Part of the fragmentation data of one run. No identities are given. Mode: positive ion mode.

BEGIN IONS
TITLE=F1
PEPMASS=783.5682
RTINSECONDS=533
125.0203 2
401.2643 100
402.2679 34
403.2697 6
405.2962 40
406.2996 7
END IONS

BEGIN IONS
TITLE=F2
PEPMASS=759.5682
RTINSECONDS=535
184.0713 4
377.2647 100
378.2003 1
378.2674 23
379.2725 4
401.2672 7
402.2704 8
405.2956 81
406.2988 16
407.3002 4
END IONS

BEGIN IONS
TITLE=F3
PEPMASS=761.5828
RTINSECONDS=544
184.0732 2
377.2654 29
378.2675 7
379.2794 43
380.2841 11
381.2875 1
405.1996 1
405.2959 100
406.2986 24
407.3017 3
END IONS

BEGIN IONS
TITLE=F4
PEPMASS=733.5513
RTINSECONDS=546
319.2605 3
377.2646 100
378.2681 25
379.2107 1
379.2806 34
380.2854 5
405.2987 1
END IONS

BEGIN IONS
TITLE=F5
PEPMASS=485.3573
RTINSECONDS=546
119.0657 3
121.0630 3
121.0988 4
123.1128 4
173.0262 3
187.0701 3
191.0064 3
196.0801 3
197.0737 3
199.0749 3
223.1461 3
225.0865 3
228.2314 3
241.0785 3
275.1242 2
321.2767 100
322.2777 29
482.3375 3
482.3696 3
483.3060 3
483.3433 9
485.3542 77
END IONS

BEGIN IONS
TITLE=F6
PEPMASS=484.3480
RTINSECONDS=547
104.0704 1
123.0413 2
148.9640 1
165.0883 2
174.9900 2
186.0636 5
187.0643 2
209.0777 1
211.0014 1
256.2901 1
267.0853 2
292.1289 1
295.1579 2
309.1352 1
321.2752 100
322.2780 25
403.0981 1
481.3282 2
481.3622 3
482.2434 2
482.3668 3
484.3499 90
END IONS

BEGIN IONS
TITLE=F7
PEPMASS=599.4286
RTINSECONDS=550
107.0840 2
109.1000 3
119.0847 2
159.1141 3
165.0908 3
171.1149 2
185.1314 2
199.1461 2
203.1417 2
221.1523 4
237.1511 2
286.1920 2
303.2003 2
319.1942 38
320.1961 12
337.2039 100
338.2065 19
339.2064 3
352.2390 2
355.2135 4
360.2218 2
365.2427 2
END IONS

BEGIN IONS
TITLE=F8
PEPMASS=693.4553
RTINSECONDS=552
167.0359 7
170.9958 7
171.0316 7
185.0097 12
189.0057 19
191.0018 8
199.0002 8
203.0195 18
223.0958 7
225.0428 24
227.0485 9
239.0593 12
335.1526 22
337.1039 7
337.1654 100
337.2708 12
338.1699 19
339.1604 27
355.1923 14
379.2811 22
411.2189 6
413.2185 6
END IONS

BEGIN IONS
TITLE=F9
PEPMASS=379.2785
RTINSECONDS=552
83.9203 4
98.9773 5
112.0192 4
131.0025 8
138.0332 5
142.9973 5
143.0829 4
149.0090 5
167.0277 6
179.0262 4
185.0060 4
263.0993 4
321.2080 7
323.2100 4
336.1600 5
337.1972 5
339.2222 24
340.2148 5
343.2126 6
357.2301 6
362.2290 4
379.2806 100
END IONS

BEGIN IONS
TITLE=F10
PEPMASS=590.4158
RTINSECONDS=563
98.9736 12
189.1208 13
198.1274 8
210.1267 94
219.0173 16
219.1331 19
303.2710 8
321.2771 34
322.2800 10
335.2258 10
336.2307 6
359.2257 100
360.2286 24
363.2147 6
377.2338 48
378.2378 15
400.2718 41
400.7747 17
401.2356 35
402.2384 14
419.2514 14
420.2444 5
END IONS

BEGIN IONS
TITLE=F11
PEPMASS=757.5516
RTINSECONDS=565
125.0177 3
184.0718 4
321.2784 1
375.2799 1
377.2009 1
377.2653 26
378.2688 10
379.2775 1
403.2143 2
403.2810 100
404.2818 23
405.2876 2
END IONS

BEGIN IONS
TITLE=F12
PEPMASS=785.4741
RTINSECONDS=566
184.0723 2
403.2807 100
404.2843 27
405.2889 5
491.2597 2
785.4785 11
END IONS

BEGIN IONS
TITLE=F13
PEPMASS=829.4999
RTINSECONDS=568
184.0697 4
189.0845 3
253.0345 3
295.2823 3
333.2097 5
335.2607 4
351.1968 3
377.2676 5
403.2681 4
437.2246 5
437.3279 3
439.2117 3
447.1780 3
519.2128 3
519.2908 17
520.2930 6
551.2821 14
552.2916 4
566.5445 6
567.5609 3
829.5023 100
END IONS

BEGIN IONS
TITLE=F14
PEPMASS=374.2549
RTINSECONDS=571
81.0702 10
95.0440 12
95.0870 18
98.9721 22
99.9820 10
111.0423 10
113.0589 100
121.1020 10
139.0070 10
153.0055 12
176.9989 12
185.2171 12
201.0062 11
277.2513 39
295.2651 38
333.2097 25
334.2373 18
335.2526 11
351.2188 64
353.2271 19
369.2293 25
370.2340 11
END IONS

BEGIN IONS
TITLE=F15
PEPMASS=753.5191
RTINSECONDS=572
125.0202 3
267.1246 1
295.2622 2
377.2651 100
378.2681 25
379.2717 4
397.1768 2
399.1572 2
399.2487 61
400.2520 17
401.2543 2
403.2805 7
END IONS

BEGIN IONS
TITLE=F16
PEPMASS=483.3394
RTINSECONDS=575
151.1152 6
174.9693 5
195.1041 4
360.2314 4
465.3330 27
466.3317 9
481.3630 11
483.3449 100
END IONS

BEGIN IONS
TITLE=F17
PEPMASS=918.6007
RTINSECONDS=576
193.0604 3
227.1425 3
236.0841 3
319.2423 7
337.2514 40
338.2480 6
339.2607 5
357.2730 6
380.1813 4
469.3257 4
485.3575 3
490.2384 8
490.2943 100
491.3004 35
492.3085 9
493.3020 5
508.3060 21
509.2862 4
526.3181 7
864.5815 5
882.5787 4
918.6050 4
END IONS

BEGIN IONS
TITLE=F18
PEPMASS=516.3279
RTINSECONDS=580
123.0405 3
132.0437 5
134.0576 13
160.0383 51
161.0394 4
165.0852 3
178.0491 100
179.0475 2
181.0797 2
196.0571 12
238.0690 55
239.0818 3
442.2941 3
END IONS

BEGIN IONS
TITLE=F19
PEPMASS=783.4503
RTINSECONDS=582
184.0721 98
243.0849 17
306.2140 16
307.2272 13
315.1924 21
335.2469 18
336.2543 13
355.2623 79
356.2616 34
357.2749 26
358.2849 13
403.2806 100
404.2801 29
469.3244 16
485.3576 24
491.2587 82
492.2721 24
507.2494 27
519.2881 24
533.2733 29
534.2759 14
780.5457 21
END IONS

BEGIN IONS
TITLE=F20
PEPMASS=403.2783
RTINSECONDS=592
109.0641 5
113.0585 3
121.0637 4
137.0589 100
138.0625 10
139.0646 1
145.0655 1
149.0965 4
151.0741 4
162.0649 1
163.0751 11
163.1111 1
164.0809 2
165.0877 1
177.0905 31
178.0939 5
191.1066 14
192.1087 1
403.2799 12
END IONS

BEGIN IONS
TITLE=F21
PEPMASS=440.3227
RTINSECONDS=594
113.0002 1
135.1188 1
137.0592 1
149.0934 1
158.0333 26
159.0375 3
160.0484 3
172.9906 1
177.0859 1
193.0168 1
199.0716 4
200.0804 1
303.2618 1
305.2808 12
306.2822 2
315.1538 1
333.1722 1
422.3105 1
423.3235 1
425.3084 1
438.1888 1
440.3250 100
END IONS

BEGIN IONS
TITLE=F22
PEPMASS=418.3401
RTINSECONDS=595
95.0859 3
109.0643 3
109.1007 3
136.0508 26
137.0586 85
138.0662 31
139.0702 4
149.0572 4
149.0957 3
150.0661 11
151.0737 4
161.0579 5
163.0749 7
175.0748 7
177.0903 100
178.0937 10
189.0911 4
191.1062 8
192.1129 4
217.1217 5
400.3326 73
401.3349 21
END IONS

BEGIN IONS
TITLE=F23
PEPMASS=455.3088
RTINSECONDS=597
85.0244 4
107.0872 5
123.1157 3
137.0543 3
144.1009 4
153.9891 3
162.1309 3
165.0907 12
173.0201 100
174.0205 7
181.0597 6
181.0905 3
191.1039 3
207.1122 3
209.0762 3
211.8625 3
223.0908 4
237.1109 4
298.9507 3
328.9259 3
437.3049 3
END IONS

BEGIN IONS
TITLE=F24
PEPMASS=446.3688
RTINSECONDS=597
135.0781 9
137.0975 8
149.0946 11
151.0751 49
152.0779 8
163.0753 6
163.1106 11
165.0898 100
166.0927 12
167.0694 7
177.0901 21
178.0946 6
187.1104 7
191.1060 33
203.1052 15
205.0829 8
205.1205 31
206.1272 5
217.1244 6
219.1368 5
313.2049 6
400.3405 6
END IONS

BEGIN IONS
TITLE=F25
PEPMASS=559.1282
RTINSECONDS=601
95.0865 4
137.1422 4
197.0766 4
223.0614 5
225.0600 5
226.0406 5
281.1721 5
286.0123 4
287.0065 8
299.0664 4
311.1499 4
355.0665 6
557.3964 4
559.1318 100
END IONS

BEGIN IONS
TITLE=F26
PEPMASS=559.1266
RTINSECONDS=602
207.0303 1
223.0612 3
224.0633 2
225.0502 3
226.0420 2
227.0412 4
228.0326 1
268.9962 2
283.0446 1
285.0121 5
286.0089 1
287.0027 3
288.0074 1
299.0654 2
300.0647 2
301.0587 4
335.2371 1
355.0760 1
357.0545 2
357.0772 3
358.0591 2
559.1299 100
END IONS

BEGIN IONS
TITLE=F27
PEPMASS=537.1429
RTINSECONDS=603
151.0747 7
207.0331 12
223.0632 53
224.0666 8
225.0417 77
226.0428 17
227.0348 9
266.9955 28
268.9944 6
281.0513 13
283.0385 6
285.0094 100
286.0082 16
287.0132 15
299.0615 77
300.0573 18
301.0606 8
355.0706 75
356.0696 28
357.0651 15
359.0331 6
535.2755 36
END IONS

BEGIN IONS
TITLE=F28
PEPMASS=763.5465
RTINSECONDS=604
184.0721 53
221.1143 7
309.2551 52
310.2502 7
319.2476 13
327.2693 12
337.2515 16
353.2473 11
355.2611 100
356.2654 16
357.2858 12
365.1694 7
373.2701 35
374.2754 8
379.2824 58
380.2748 11
391.2824 12
407.3194 22
408.3153 9
421.2907 8
422.2960 10
653.4441 7
END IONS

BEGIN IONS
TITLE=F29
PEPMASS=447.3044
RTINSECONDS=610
95.0865 7
108.0924 3
121.0994 3
131.0828 4
133.0998 3
136.0362 5
149.0965 69
150.0991 7
165.0917 13
166.0935 3
167.0614 3
173.1386 4
181.0525 3
189.0911 3
189.1313 4
191.1074 6
197.0827 3
205.1953 4
387.2886 11
388.2921 5
444.2813 3
447.3076 100
END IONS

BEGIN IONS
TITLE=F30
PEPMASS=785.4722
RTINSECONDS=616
184.0722 45
291.1930 3
313.2714 2
317.2096 3
365.1275 2
365.2943 3
381.3002 3
401.2976 6
402.3031 3
403.2800 4
405.2947 42
406.3011 5
407.3012 2
447.3094 4
485.3610 2
491.2610 23
492.2555 3
535.2892 7
536.2850 3
783.4546 4
783.5238 3
785.4800 100
END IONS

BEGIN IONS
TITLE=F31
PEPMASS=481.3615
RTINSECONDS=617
95.0865 8
129.9723 6
129.9898 7
140.9837 6
153.9913 10
155.9881 7
164.9617 5
165.0901 9
167.9695 5
169.0163 5
182.0009 6
183.0303 6
184.0025 6
184.0372 5
209.8793 6
225.0900 5
263.1302 5
283.1211 6
294.9453 7
407.1731 5
424.3562 6
481.3619 100
END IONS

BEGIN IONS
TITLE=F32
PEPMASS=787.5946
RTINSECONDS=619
86.0975 1
123.0401 3
184.0728 47
185.0777 2
195.1006 2
345.2817 1
360.3185 3
403.2845 4
404.2662 2
405.2979 100
406.2979 25
407.3025 6
459.3521 2
465.3267 2
485.3665 2
491.2607 5
492.2560 2
535.2943 2
785.1312 3
785.3888 2
785.4822 20
787.5895 2
END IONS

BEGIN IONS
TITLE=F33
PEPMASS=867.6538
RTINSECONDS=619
197.0800 4
267.1223 5
339.2327 5
405.3074 7
406.3064 8
465.1999 5
467.3165 5
481.2401 7
481.3518 14
482.3734 16
483.3336 14
484.3600 10
485.2686 6
485.3599 100
486.3663 19
487.3586 6
END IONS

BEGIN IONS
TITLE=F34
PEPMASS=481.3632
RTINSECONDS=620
111.1143 6
123.0340 3
165.0869 4
181.0865 6
193.8800 4
201.1662 3
212.8843 3
228.1162 3
229.0128 3
229.8793 5
273.1005 3
283.2558 3
308.9533 3
359.1534 3
481.3636 100
END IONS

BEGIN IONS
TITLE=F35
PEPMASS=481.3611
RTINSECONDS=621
120.0528 1
145.0995 2
157.0146 2
197.0821 2
227.1065 2
228.2126 2
244.8918 2
304.9301 1
324.9628 2
326.9899 1
333.0057 2
481.3653 100
END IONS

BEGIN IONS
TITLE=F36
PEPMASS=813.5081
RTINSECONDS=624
107.0824 2
137.0581 2
161.1290 2
166.0455 2
184.0733 8
197.0735 2
267.1153 2
335.2592 3
405.3011 9
406.2999 4
429.3401 2
431.1589 2
431.2991 3
497.3718 2
519.2931 24
520.2895 4
521.2913 3
535.2847 8
536.3070 4
623.2846 2
811.5465 2
813.5107 100
END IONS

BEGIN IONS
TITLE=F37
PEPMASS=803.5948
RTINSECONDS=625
125.0227 2
137.0580 2
184.0693 2
209.0729 2
223.0532 1
263.2462 2
285.2371 2
361.2619 6
362.2655 1
405.2960 68
406.3035 19
407.3003 7
419.2800 8
421.1279 2
421.2080 3
421.2912 100
422.2427 2
422.2957 25
423.2006 2
423.2929 4
424.3349 2
486.2640 1
END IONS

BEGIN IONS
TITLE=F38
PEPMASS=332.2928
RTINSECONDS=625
91.0524 6
95.0843 10
98.0592 14
107.0816 7
110.0626 14
124.0743 12
135.1139 7
138.1274 8
149.1350 6
150.0934 6
152.1066 16
164.0711 6
164.1103 7
171.0799 8
177.1627 6
180.1341 12
203.1099 8
216.8736 6
219.8725 7
234.1820 6
261.2364 6
332.2936 100
END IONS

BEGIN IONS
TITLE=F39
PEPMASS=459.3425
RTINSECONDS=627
137.0921 5
149.0947 5
163.1096 5
164.0794 6
165.0905 100
166.0934 12
175.1097 4
176.1125 2
177.0899 7
177.1250 2
179.1077 3
189.0876 3
191.1069 7
200.2017 3
203.1073 8
205.1210 12
219.1360 4
231.1332 3
245.1540 3
413.3464 4
414.3458 4
441.3340 2
END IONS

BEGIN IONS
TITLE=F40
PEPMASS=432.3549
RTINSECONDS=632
109.0985 3
123.0805 4
145.1039 3
150.0671 18
151.0746 100
152.0789 7
153.0851 3
163.1123 4
165.0872 3
175.0706 5
177.0878 6
177.1289 2
189.0890 4
191.1073 46
192.1101 4
203.1065 2
205.1227 4
206.1330 5
219.1325 3
235.1462 2
414.3488 57
415.3499 18
END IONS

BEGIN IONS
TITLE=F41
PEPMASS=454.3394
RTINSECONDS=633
98.0647 5
109.0690 5
165.0505 5
172.0489 23
177.0859 5
187.1338 5
194.9958 5
200.1996 8
209.0771 12
223.0983 5
224.0991 9
256.2644 8
283.2650 7
283.2907 6
305.2831 13
451.3384 5
454.3432 100
END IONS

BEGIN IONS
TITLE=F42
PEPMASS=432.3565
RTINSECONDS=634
107.0471 2
122.0724 2
150.0665 24
151.0744 100
152.0790 12
153.0838 1
163.0743 2
164.0851 4
165.0900 2
175.0764 4
176.0800 2
177.0914 2
178.0950 2
189.0905 4
191.1057 28
192.1099 3
205.1217 2
231.1395 2
414.2832 1
414.3504 52
415.3531 14
416.3593 3
END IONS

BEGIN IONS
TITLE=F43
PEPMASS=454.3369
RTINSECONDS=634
102.0905 3
114.0856 4
123.1132 4
151.0738 6
161.1304 5
172.0480 26
174.0646 4
195.1073 5
200.1945 5
203.1772 4
204.0365 4
213.0832 8
219.0949 5
227.2025 4
235.1182 4
240.1008 3
256.2625 5
265.1051 3
305.2781 9
306.2798 5
323.1471 3
454.3398 100
END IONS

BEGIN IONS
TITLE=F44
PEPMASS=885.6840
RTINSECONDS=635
305.2814 2
453.3322 4
454.2606 1
454.3403 100
455.3454 27
456.3439 5
602.3677 2
602.4031 1
885.6937 11
END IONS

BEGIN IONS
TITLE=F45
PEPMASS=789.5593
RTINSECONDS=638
149.9975 3
180.1113 3
184.0737 100
185.0762 6
193.0803 3
239.1255 3
291.1957 3
309.1335 3
335.2545 3
365.1934 3
381.1859 4
395.2126 3
395.2562 5
405.2974 3
407.3135 11
526.5040 4
786.5043 3
786.5671 4
786.6161 4
787.4053 4
787.5458 41
789.5601 67
END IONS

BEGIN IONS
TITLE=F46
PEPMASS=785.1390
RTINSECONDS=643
86.0958 4
107.0802 3
124.9990 3
165.0555 3
182.0580 5
184.0734 100
185.0783 6
219.1728 8
231.1697 3
275.2023 5
294.2822 4
331.1392 3
331.1873 3
335.2577 11
349.2438 4
381.2932 4
524.5073 30
525.5076 11
526.5168 4
609.4529 6
785.1462 47
END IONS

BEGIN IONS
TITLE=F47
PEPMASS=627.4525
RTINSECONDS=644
95.0841 8
103.0568 6
121.0956 6
123.0449 7
137.0588 8
147.1155 6
149.0941 7
175.1425 6
207.1355 9
219.1727 32
220.1745 6
250.1122 7
335.2545 9
517.3859 9
542.0078 12
546.2615 10
560.0286 8
623.0418 6
624.0334 100
624.2924 8
625.0300 20
627.4513 6
END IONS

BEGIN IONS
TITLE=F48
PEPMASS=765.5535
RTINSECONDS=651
109.1002 9
131.0866 8
163.1459 7
184.0732 9
189.1617 11
215.1755 9
309.2538 76
310.2645 19
311.2730 9
335.2621 10
337.2516 14
338.2547 8
339.2663 8
355.2632 88
356.2604 24
357.2773 100
358.2812 28
373.2757 91
374.2767 38
391.2856 30
392.2811 10
587.4727 7
END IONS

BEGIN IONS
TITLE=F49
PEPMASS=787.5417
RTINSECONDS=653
86.0949 2
135.1164 3
184.0719 100
185.0764 7
197.0820 2
275.1989 6
313.2925 5
335.2591 11
336.2547 3
349.2386 3
413.2557 2
486.2581 2
524.5020 11
525.5086 7
526.5080 2
609.4451 6
784.5672 2
787.5476 23
END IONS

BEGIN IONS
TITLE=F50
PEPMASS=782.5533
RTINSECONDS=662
135.1185 7
184.0725 18
189.1714 5
203.1825 5
208.0617 6
215.1783 7
239.1762 8
267.1256 6
307.2216 9
321.2555 6
339.2682 12
340.2724 8
342.1787 6
354.1584 5
370.3176 5
383.2033 5
423.2999 6
464.2265 8
464.2827 100
465.2878 18
466.2819 8
524.4988 9
END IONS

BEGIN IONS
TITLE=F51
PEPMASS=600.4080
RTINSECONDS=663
121.0998 10
133.1012 10
145.1034 21
147.0781 13
157.1021 16
161.0972 14
163.1106 21
165.0916 55
169.0995 10
185.1341 14
203.1448 30
211.1513 10
219.1354 10
221.1526 100
222.1603 10
247.1721 13
299.2001 12
313.2145 10
340.2381 26
352.2394 26
353.2401 10
427.2725 11
END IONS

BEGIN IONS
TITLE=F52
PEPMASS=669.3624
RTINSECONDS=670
81.0667 3
165.0968 2
286.0285 12
288.0227 3
306.2798 100
307.2806 18
308.2852 2
318.0534 18
319.0536 2
320.0533 6
321.2443 2
346.0865 4
348.0849 3
364.0930 11
365.1127 3
366.0821 3
407.1332 3
408.1530 2
420.0290 2
622.0167 4
666.5059 2
669.3666 10
END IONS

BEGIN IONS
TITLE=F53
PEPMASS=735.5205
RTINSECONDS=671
151.0727 7
163.0737 6
165.0927 7
191.1056 7
342.2830 8
360.2876 6
414.2991 9
425.3307 7
592.4354 100
593.4325 38
594.4404 10
609.4185 6
610.4469 97
611.4501 27
612.4776 8
621.4771 7
627.4769 6
717.5204 56
718.5266 40
719.5311 11
733.5387 11
735.5141 29
END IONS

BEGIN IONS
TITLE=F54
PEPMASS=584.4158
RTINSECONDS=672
105.0732 4
109.0987 7
133.0991 6
145.0996 6
157.0976 5
159.1176 12
165.0901 10
175.1482 8
183.1189 6
185.1339 6
187.1467 7
197.1343 5
221.1529 13
223.1487 6
299.1386 100
300.1411 20
301.1510 8
352.2374 6
353.2481 7
365.2500 5
504.3655 6
558.0186 5
END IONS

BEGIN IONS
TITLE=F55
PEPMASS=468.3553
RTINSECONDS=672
121.1045 7
186.0645 31
188.0864 4
204.0761 5
251.1107 6
253.1096 4
257.2568 4
305.2841 28
433.4040 4
468.3600 100
END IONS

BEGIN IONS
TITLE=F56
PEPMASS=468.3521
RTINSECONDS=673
165.0877 5
186.0632 23
187.0708 3
305.2851 9
468.3590 100
END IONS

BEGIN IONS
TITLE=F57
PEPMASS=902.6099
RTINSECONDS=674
215.1792 2
229.1573 2
236.0917 2
295.2455 1
321.2584 3
322.2626 2
339.2676 15
340.2683 3
357.2776 7
358.2819 4
492.3098 100
493.3144 31
494.3146 6
510.3166 4
511.3244 1
848.5886 3
849.5819 2
866.5914 3
867.5854 1
884.6050 2
885.6036 2
902.6133 2
END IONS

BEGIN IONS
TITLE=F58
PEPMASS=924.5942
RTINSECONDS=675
357.2523 2
363.1711 3
419.2388 4
468.3495 8
532.3066 7
922.0025 16
923.0078 5
924.5970 100
END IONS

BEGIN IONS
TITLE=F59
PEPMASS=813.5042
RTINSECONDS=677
180.1002 4
181.1105 4
184.0731 32
244.1292 4
259.2122 5
313.2700 3
335.2593 4
463.2043 4
519.2916 20
535.1926 4
535.2877 18
536.2903 5
550.5025 4
552.5310 3
586.2783 3
811.4920 3
811.5613 4
813.5126 100
END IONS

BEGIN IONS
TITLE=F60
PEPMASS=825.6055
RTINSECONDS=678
123.0408 3
159.1129 2
177.1212 2
181.1171 3
184.0743 5
203.1707 2
215.1837 3
227.1781 4
247.1669 2
287.1987 3
288.2113 2
289.2182 4
339.2750 2
357.2763 22
358.2844 5
379.2941 9
397.2193 3
397.3103 100
398.3121 39
399.3197 3
415.3172 6
423.3124 19
END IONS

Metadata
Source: Homo sapiens and Solanum lycopersicum mixture
MS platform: maXis
Sample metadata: serum percent: 20; extract: 70/30 methanol/water, SPE Oasis HLB; material: mixture of human serum (NIST SRM 1950), human fecal extracts and tomato seedling extract
Title: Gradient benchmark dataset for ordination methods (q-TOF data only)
